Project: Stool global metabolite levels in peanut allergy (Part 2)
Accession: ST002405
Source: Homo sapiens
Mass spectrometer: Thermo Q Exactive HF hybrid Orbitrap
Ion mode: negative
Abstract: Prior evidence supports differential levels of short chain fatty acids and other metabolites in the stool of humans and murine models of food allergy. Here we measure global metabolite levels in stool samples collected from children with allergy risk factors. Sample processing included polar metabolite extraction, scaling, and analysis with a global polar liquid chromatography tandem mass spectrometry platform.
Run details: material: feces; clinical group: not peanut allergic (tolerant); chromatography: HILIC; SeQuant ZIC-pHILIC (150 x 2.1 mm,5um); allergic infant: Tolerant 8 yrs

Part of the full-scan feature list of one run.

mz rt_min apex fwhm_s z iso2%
125.035 4.07 4.3e4 10 - -
171.012 4.07 3.5e4 24 - -
306.135 4.10 2.1e5 66 - -
166.053 4.10 1.9e5 13 - -
135.016 4.10 1.7e5 6 - -
135.073 4.10 1.3e5 9 - -
131.071 4.10 8.7e4 38 - -
138.019 4.10 7.8e4 10 - -
287.150 4.10 6.8e4 17 - -
300.153 4.10 6.0e4 14 - -
249.715 4.10 5.6e4 9 - -
277.155 4.10 5.4e4 17 - -
182.082 4.12 1.2e5 13 - -
100.838 4.12 9.2e4 12 - -
171.138 4.12 7.8e4 18 - -
217.107 4.12 7.3e4 24 - -
74.990 4.12 6.6e4 10 - -
95.979 4.12 6.4e4 17 - -
224.092 4.14 2.3e5 61 - -
171.066 4.14 1.3e5 43 - -
73.028 4.14 1.1e5 35 - -
234.080 4.14 6.7e4 13 - -
293.151 4.14 6.4e4 13 - -
88.039 4.14 6.2e4 14 - -
93.018 4.14 4.2e4 26 - -
109.028 4.16 1.7e5 9 - -
182.045 4.16 1.1e5 10 - -
173.081 4.16 9.1e4 4 - -
151.039 4.16 8.6e4 9 - -
91.038 4.16 8.3e4 6 - -
238.072 4.16 7.3e4 6 - -
103.998 4.16 6.5e4 10 - -
103.066 4.18 2.1e5 20 1 -
121.029 4.18 1.8e5 8 - -
183.066 4.18 1.0e5 8 - -
190.053 4.18 9.6e4 13 - -
98.024 4.18 8.9e4 11 - -
114.935 4.18 8.7e4 17 - -
91.070 4.20 2.0e5 23 - -
106.040 4.20 1.5e5 8 - -
